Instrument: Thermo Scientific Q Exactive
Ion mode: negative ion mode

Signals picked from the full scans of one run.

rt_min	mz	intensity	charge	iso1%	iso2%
5.86	551.032	5.5e7	1	15	3
5.86	633.035	3.1e7	1	17	4
5.86	715.038	2.3e7	1	16	4
5.86	224.023	1.3e7	1	2	1
5.86	141.070	1.2e7	1	5	1
5.86	797.041	1.1e7	1	19	5
5.86	961.046	3.0e6	1	28	6
5.86	838.043	2.1e6	1	21	-
5.86	223.126	1.9e6	-	-	-
5.86	920.045	1.3e6	1	34	-
5.86	387.270	1.3e6	1	7	-
5.86	674.036	1.1e6	1	22	-
5.86	797.543	1.1e6	-	-	-
5.86	143.023	8.2e5	-	-	-
5.86	715.539	7.1e5	-	-	-
5.86	469.354	6.2e5	1	9	-
5.86	455.014	5.8e5	-	-	-
5.86	932.025	4.2e5	-	-	-
5.86	82.003	3.7e5	-	-	-
5.86	551.446	3.6e5	-	-	-
5.86	674.538	3.4e5	2	72	-
5.87	738.999	7.2e5	-	-	-
5.87	961.548	4.5e5	-	-	-
5.88	141.017	9.2e8	-	-	-
5.88	223.020	1.9e8	-	-	-
5.88	306.026	2.1e7	-	-	-
5.88	143.021	8.0e6	1	5	-
5.88	225.024	2.4e6	1	8	-
5.88	686.017	5.6e5	-	-	-
5.89	768.020	7.1e5	-	-	-
5.91	903.005	6.0e5	-	-	-
5.91	645.016	5.2e5	-	-	-
5.92	386.781	9.4e5	-	-	-
5.92	656.996	7.9e5	-	-	-
5.92	809.021	5.2e5	2	51	-
5.92	468.702	4.8e5	-	-	-
5.93	222.913	1.6e6	-	-	-
5.93	304.852	1.6e6	-	-	-
5.93	821.002	6.6e5	1	26	-
5.94	985.007	4.0e5	-	-	-
5.94	891.024	3.6e5	-	-	-
5.95	140.963	1.1e7	1	5	-
5.95	509.021	7.3e5	-	-	-
5.95	223.128	6.9e5	-	-	-
5.95	305.197	6.2e5	1	8	-
5.95	850.023	3.9e5	-	-	-
5.95	387.274	3.6e5	-	-	-
5.97	427.018	1.4e6	-	-	-
5.98	141.041	5.8e5	-	-	-
5.98	140.992	4.9e5	-	-	-
5.99	200.054	3.9e6	1	7	-
5.99	118.051	2.2e6	-	-	-
5.99	574.993	8.7e5	-	-	-
5.99	282.057	7.8e5	1	16	-
5.99	410.987	7.2e5	-	-	-
5.99	492.990	6.3e5	-	-	-
6.00	345.015	2.4e6	1	10	-
6.00	263.012	1.8e6	-	-	-
6.00	141.072	1.2e6	-	-	-
6.00	364.060	6.4e5	-	-	-
6.00	446.063	5.4e5	-	-	-
6.01	141.071	8.7e6	1	5	-
6.01	116.973	6.8e5	-	-	-
6.02	119.017	9.5e5	-	-	-
6.02	179.038	7.7e5	-	-	-
6.03	181.009	1.5e6	-	-	-
6.03	223.128	8.6e5	-	-	-
6.03	305.195	6.6e5	-	-	-
6.03	304.855	6.4e5	-	-	-
6.04	141.071	5.9e6	1	7	-
6.04	222.914	8.5e5	-	-	-
6.05	155.002	1.0e6	-	-	-
6.05	83.025	5.9e5	-	-	-
6.07	140.964	5.6e6	-	-	-
6.07	389.291	3.5e5	-	-	-
6.08	299.006	5.0e5	-	-	-
6.10	99.006	9.4e5	-	-	-
6.11	141.000	3.6e5	-	-	-
6.12	126.905	6.1e5	-	-	-
6.13	179.038	1.4e6	1	7	4
6.14	118.051	3.1e6	1	5	-
6.14	143.991	3.1e6	1	2	-
6.14	119.017	1.7e6	-	-	-
6.15	203.028	1.1e6	1	4	-
6.15	156.028	7.5e5	-	-	-
6.15	74.024	6.6e5	-	-	-
6.17	114.936	4.8e5	-	-	-
6.17	147.946	1.8e6	-	-	-
6.19	140.964	3.1e6	-	-	-
6.19	126.905	1.3e6	-	-	-
6.19	149.945	8.8e5	-	-	-
6.19	141.071	2.4e6	-	-	-
6.19	103.957	6.0e5	-	-	-
6.21	141.071	2.4e6	-	-	-
6.21	125.899	8.4e5	-	-	-
6.22	146.966	6.4e6	-	-	-
6.23	156.991	1.8e6	-	-	-
6.23	105.017	1.4e6	-	-	-
6.23	165.038	4.1e5	-	-	-
6.24	104.021	6.7e5	-	-	-
6.25	74.024	9.7e5	1	3	-
6.25	160.935	5.6e5	-	-	-
6.25	134.866	4.9e5	-	-	-
6.25	116.929	4.2e5	-	-	-
6.26	125.900	2.8e6	-	-	-
6.29	140.964	1.3e6	-	-	-
6.30	141.071	1.1e6	1	4	-
6.30	140.964	9.9e5	-	-	-
6.30	114.936	7.6e5	-	-	-
6.33	86.000	1.7e6	1	2	-
6.36	105.990	1.5e6	-	-	-
6.39	140.964	7.2e5	-	-	-
6.40	140.963	9.0e5	-	-	-
6.40	87.009	4.4e5	-	-	-
6.40	127.051	3.9e5	1	7	-
6.41	145.062	6.1e6	1	6	-
6.41	117.019	5.7e6	1	4	1
6.41	217.003	2.9e6	1	7	1
6.41	195.051	1.4e6	1	6	-
6.41	201.025	9.3e5	1	13	13
6.41	227.065	4.8e5	1	8	-
6.43	141.070	8.4e5	-	-	-
6.45	180.923	1.0e6	-	-	-
6.46	132.868	3.6e6	-	-	-
6.46	136.863	8.8e5	-	-	-
6.46	182.921	4.3e5	-	-	-
6.46	234.976	3.7e5	1	7	-
6.47	134.866	3.7e6	-	-	-
6.47	155.874	7.8e5	-	-	-
6.49	75.008	1.1e6	1	2	-
6.51	140.964	5.8e5	1	4	-
6.53	141.070	5.0e5	-	-	-
6.58	145.014	6.0e6	1	6	1
6.58	101.024	1.4e6	1	5	-
6.59	104.035	1.8e6	-	-	-
6.66	103.004	4.7e5	-	-	-
6.67	114.936	6.7e5	-	-	-
6.69	141.071	4.4e5	-	-	-
6.72	141.071	4.1e5	-	-	-
6.73	115.004	1.7e6	1	5	-
6.74	165.019	3.7e5	1	9	-
6.75	140.963	4.4e5	-	-	-
6.76	316.117	1.7e6	1	9	1
6.78	242.080	6.5e5	1	9	-
6.78	140.963	4.3e5	1	5	-
6.82	141.071	4.2e5	-	-	-
6.85	131.083	8.5e5	1	7	-
6.85	174.088	8.4e5	1	7	-
6.86	141.070	4.0e5	1	5	-
6.91	251.071	1.1e6	1	10	4
6.92	134.865	2.3e6	-	-	-
6.92	140.963	4.1e5	-	-	-
6.95	105.017	5.5e5	-	-	-
6.97	140.964	3.5e5	-	-	-
7.07	214.049	2.0e6	1	6	-
7.07	140.963	4.0e5	-	-	-
7.08	188.056	1.1e6	1	8	-
7.08	141.070	3.8e5	-	-	-
7.10	140.964	3.7e5	-	-	-
7.15	140.963	3.9e5	-	-	-
7.18	401.130	7.4e5	-	-	-
7.19	239.077	5.7e5	-	-	-
7.20	117.019	6.9e6	1	5	1
7.21	73.029	7.5e5	1	3	-
7.21	141.071	3.8e5	-	-	-
7.22	179.056	7.7e5	1	7	-
7.25	141.071	3.7e5	1	5	-
7.27	147.030	6.2e5	1	5	-
7.41	103.004	8.5e5	-	-	-
7.41	225.796	3.8e5	-	-	-
7.42	155.874	6.7e5	-	-	-
7.44	221.800	6.4e5	-	-	-
7.44	141.071	3.7e5	-	-	-
7.47	223.798	8.4e5	-	-	-
7.48	123.902	1.1e7	-	-	-
7.48	125.900	8.3e6	1	1	19
7.48	212.835	4.7e5	-	-	-
7.49	141.070	3.6e5	-	-	-
7.50	146.046	8.1e6	1	6	1
7.50	114.936	9.9e5	-	-	-
7.50	128.035	8.7e5	1	6	-
7.50	168.028	4.7e5	1	5	-
7.50	131.035	3.4e5	-	-	-
7.51	102.056	9.5e5	1	5	-
7.51	214.833	4.3e5	-	-	-
7.52	140.963	3.7e5	-	-	-
7.54	98.025	2.8e6	-	-	-
7.57	116.935	4.7e5	-	-	-
7.59	141.071	3.5e5	-	-	-
7.63	306.077	4.2e6	1	11	4
7.63	328.058	4.5e5	1	10	5
7.66	133.014	1.8e7	1	0	1
7.66	115.004	1.2e6	1	5	-
7.66	134.018	7.8e5	-	-	-
7.69	182.988	7.4e5	-	-	-
7.70	141.070	3.5e5	1	5	-
7.75	140.963	3.6e5	-	-	-
7.82	132.030	7.1e5	1	5	-
7.90	141.070	3.4e5	-	-	-
8.01	140.963	3.5e5	-	-	-
